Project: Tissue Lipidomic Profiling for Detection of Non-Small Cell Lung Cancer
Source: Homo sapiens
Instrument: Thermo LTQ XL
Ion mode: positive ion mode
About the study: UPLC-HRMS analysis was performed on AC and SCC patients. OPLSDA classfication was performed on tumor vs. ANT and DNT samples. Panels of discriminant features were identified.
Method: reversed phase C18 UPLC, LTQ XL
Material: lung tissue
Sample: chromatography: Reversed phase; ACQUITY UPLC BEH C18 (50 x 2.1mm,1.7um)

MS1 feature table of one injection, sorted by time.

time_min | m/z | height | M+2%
14.49 | 283.6432 | 3.8e3 | -
14.49 | 283.5461 | 3.7e3 | -
14.49 | 283.8374 | 3.2e3 | -
14.49 | 283.4493 | 3.1e3 | -
14.53 | 617.5067 | 5.0e4 | -
14.53 | 774.6322 | 5.0e4 | -
14.53 | 829.6743 | 3.3e4 | -
14.53 | 824.6464 | 1.3e4 | -
14.53 | 386.3514 | 1.1e4 | -
14.53 | 967.1294 | 7.3e3 | -
14.53 | 100.0748 | 7.3e3 | -
14.53 | 442.3967 | 5.8e3 | -
14.53 | 184.1702 | 5.8e3 | -
14.53 | 388.3906 | 5.8e3 | -
14.53 | 798.5967 | 5.3e3 | -
14.53 | 187.1254 | 4.8e3 | -
14.53 | 60.0552 | 3.0e3 | -
14.57 | 876.6780 | 1.4e4 | -
14.57 | 624.6236 | 1.1e4 | -
14.57 | 360.3599 | 5.8e3 | -
14.61 | 680.4750 | 1.1e4 | -
14.61 | 806.5994 | 9.9e3 | -
14.61 | 102.1294 | 5.4e3 | -
14.61 | 490.4220 | 4.8e3 | -
14.61 | 209.1527 | 3.5e3 | -
14.64 | 60.0799 | 4.8e4 | -
14.64 | 146.0803 | 6.0e3 | -
14.64 | 735.5692 | 5.4e3 | -
14.64 | 72.0800 | 3.9e3 | -
14.68 | 756.5857 | 2.0e4 | -
14.68 | 522.5938 | 7.9e3 | -
14.68 | 801.6500 | 7.1e3 | -
14.72 | 199.3367 | 1.8e4 | -
14.72 | 60.4478 | 6.0e3 | -
14.72 | 602.5826 | 4.6e3 | -
14.76 | 790.6262 | 5.6e4 | -
14.76 | 69.0439 | 5.2e4 | -
14.76 | 816.6412 | 4.5e4 | -
14.76 | 199.3386 | 2.7e4 | -
14.76 | 273.4926 | 2.0e4 | -
14.76 | 203.4230 | 1.9e4 | -
14.76 | 85.0578 | 1.5e4 | -
14.76 | 429.8424 | 1.5e4 | -
14.76 | 384.3519 | 1.4e4 | -
14.76 | 618.9715 | 1.2e4 | -
14.76 | 967.1402 | 1.2e4 | -
14.76 | 426.3158 | 1.0e4 | -
14.76 | 315.8032 | 1.0e4 | -
14.76 | 241.7873 | 9.1e3 | -
14.76 | 69.6369 | 8.9e3 | -
14.76 | 58.6177 | 8.1e3 | -
14.76 | 53.5449 | 7.9e3 | -
14.76 | 203.6738 | 7.8e3 | -
14.76 | 70.7857 | 7.7e3 | -
14.76 | 68.7757 | 6.3e3 | -
14.76 | 88.5932 | 5.9e3 | -
14.76 | 191.0423 | 5.2e3 | -
14.79 | 197.4455 | 3.8e4 | -
14.79 | 594.5775 | 3.8e4 | -
14.79 | 199.3311 | 2.7e4 | -
14.79 | 174.1267 | 1.6e4 | -
14.79 | 1230.0433 | 9.2e3 | -
14.79 | 842.6575 | 8.9e3 | -
14.79 | 138.0540 | 8.0e3 | -
14.79 | 524.5427 | 7.6e3 | -
14.79 | 197.3653 | 7.1e3 | -
14.79 | 197.5263 | 6.8e3 | -
14.79 | 320.9736 | 6.0e3 | -
14.79 | 60.4470 | 6.0e3 | -
14.79 | 54.1054 | 5.5e3 | -
14.79 | 198.1307 | 4.8e3 | -
14.79 | 65.4716 | 4.6e3 | -
14.83 | 283.7404 | 4.0e4 | -
14.83 | 199.3340 | 2.2e4 | -
14.83 | 84.0780 | 1.0e4 | -
14.83 | 1229.9694 | 8.9e3 | -
14.83 | 54.1003 | 8.5e3 | -
14.83 | 797.3257 | 6.8e3 | -
14.83 | 333.1503 | 5.8e3 | -
14.83 | 78.9514 | 5.2e3 | -
14.83 | 187.1252 | 5.1e3 | -
14.83 | 83.0749 | 4.0e3 | -
14.87 | 620.5932 | 5.9e4 | -
14.87 | 809.6444 | 3.5e4 | -
14.87 | 664.5817 | 3.4e4 | -
14.87 | 70.9355 | 1.3e4 | -
14.87 | 668.5904 | 9.5e3 | -
14.87 | 152.0695 | 7.7e3 | -
14.87 | 65.4615 | 3.7e3 | -
14.94 | 774.5946 | 2.9e4 | -
14.94 | 810.6756 | 2.9e4 | -
14.94 | 121.1254 | 7.6e3 | -
14.94 | 801.6176 | 6.8e3 | -
14.94 | 663.5707 | 4.1e3 | -
14.98 | 872.6316 | 1.9e4 | -
14.98 | 172.1515 | 4.5e3 | -
14.98 | 79.0937 | 3.6e3 | -
15.02 | 90.6344 | 4.9e4 | -
15.02 | 784.6611 | 2.6e4 | -
15.02 | 690.5981 | 2.5e4 | -
15.02 | 681.4781 | 6.4e3 | -
15.06 | 648.6257 | 2.4e4 | -
15.06 | 666.6338 | 1.1e4 | -
15.06 | 388.3906 | 6.7e3 | -
15.06 | 97.0750 | 3.0e3 | -
15.09 | 879.6980 | 1.2e4 | -
15.09 | 332.1511 | 5.7e3 | -
15.09 | 680.4842 | 5.7e3 | -
15.13 | 833.7034 | 2.0e4 | -
15.13 | 121.1194 | 1.6e4 | -
15.13 | 823.6612 | 1.6e4 | -
15.13 | 84.0818 | 1.1e4 | -
15.13 | 170.0652 | 1.0e4 | -
15.13 | 608.5922 | 8.6e3 | -
15.13 | 100.1112 | 7.0e3 | -
15.13 | 102.0928 | 6.0e3 | -
15.13 | 280.1647 | 4.8e3 | -
15.13 | 176.1060 | 3.1e3 | -
15.17 | 634.6087 | 3.9e4 | -
15.17 | 852.6774 | 1.6e4 | -
15.17 | 776.6500 | 1.1e4 | -
15.17 | 598.5715 | 9.4e3 | -
15.17 | 328.2823 | 8.6e3 | -
15.17 | 121.1265 | 5.9e3 | -
15.17 | 635.4980 | 5.3e3 | -
15.17 | 188.1269 | 3.2e3 | -
15.21 | 646.5399 | 1.4e4 | -
15.21 | 854.6965 | 7.8e3 | -
15.21 | 656.5774 | 7.8e3 | -
15.21 | 301.1394 | 7.5e3 | -
15.21 | 193.9725 | 4.4e3 | -
15.25 | 632.6293 | 2.2e4 | -
15.25 | 79.9888 | 2.0e4 | -
15.25 | 758.5994 | 2.0e4 | -
15.25 | 831.6910 | 1.4e4 | -
15.25 | 772.2673 | 1.3e4 | -
15.25 | 666.5972 | 1.1e4 | -
15.25 | 784.6182 | 8.7e3 | -
15.25 | 808.6145 | 7.0e3 | -
15.25 | 442.3972 | 5.8e3 | -
15.25 | 189.0965 | 5.2e3 | -
15.25 | 158.9629 | 4.7e3 | -
15.28 | 90.9757 | 3.0e4 | -
15.28 | 606.6136 | 1.9e4 | -
15.28 | 413.2628 | 7.5e3 | -
15.28 | 339.3431 | 5.0e3 | -
15.32 | 692.6629 | 1.4e4 | -
15.32 | 151.0959 | 1.1e4 | -
15.32 | 844.6708 | 1.1e4 | -
15.32 | 149.0223 | 6.9e3 | -
15.36 | 72.1822 | 4.8e4 | -
15.36 | 630.6130 | 3.8e4 | -
15.36 | 197.4473 | 2.8e4 | -
15.36 | 803.6949 | 1.4e4 | -
15.36 | 174.1278 | 5.8e3 | -
15.36 | 68.7789 | 4.3e3 | -
15.40 | 197.4434 | 3.2e4 | -
15.40 | 199.3355 | 2.3e4 | -
15.40 | 384.3521 | 1.6e4 | -
15.40 | 674.6404 | 1.1e4 | -
15.40 | 54.1009 | 9.4e3 | -
15.40 | 604.5961 | 7.8e3 | -
15.40 | 61.0633 | 7.0e3 | -
15.40 | 54.1071 | 5.3e3 | -
15.40 | 65.4625 | 5.2e3 | -
15.40 | 198.1307 | 4.1e3 | -
15.40 | 83.0749 | 3.7e3 | -
15.44 | 199.3334 | 2.2e4 | -
15.44 | 815.7531 | 1.3e4 | -
15.44 | 429.8647 | 1.1e4 | -
15.44 | 203.9270 | 1.1e4 | -
15.44 | 967.1896 | 9.5e3 | -
15.44 | 619.0035 | 7.2e3 | -
15.44 | 315.8199 | 6.1e3 | -
15.44 | 54.0956 | 5.0e3 | -
15.44 | 870.6885 | 4.7e3 | -
15.44 | 197.5286 | 4.6e3 | -
15.44 | 183.1005 | 4.3e3 | -
15.44 | 60.4504 | 3.9e3 | -
15.47 | 802.6271 | 1.4e4 | -
15.47 | 644.5906 | 1.4e4 | -
15.47 | 90.0540 | 1.4e4 | -
15.47 | 241.8001 | 5.7e3 | -
15.47 | 283.5460 | 4.6e3 | -
15.47 | 734.5695 | 3.8e3 | -
15.47 | 755.3419 | 3.6e3 | -
15.47 | 91.5697 | 2.7e3 | -
15.51 | 650.6499 | 1.3e4 | -
15.51 | 76.0385 | 9.2e3 | -
15.51 | 191.0521 | 4.0e3 | -
15.51 | 186.1113 | 3.4e3 | -
15.55 | 874.6478 | 3.3e4 | -
15.55 | 812.6913 | 2.9e4 | -
15.55 | 116.0696 | 5.1e3 | -
15.55 | 684.6206 | 4.7e3 | -
15.59 | 818.7148 | 4.5e4 | -
15.59 | 151.0954 | 1.9e4 | -
15.59 | 624.6238 | 1.7e4 | -
15.59 | 662.6392 | 1.5e4 | -
15.59 | 656.5784 | 4.4e3 | -
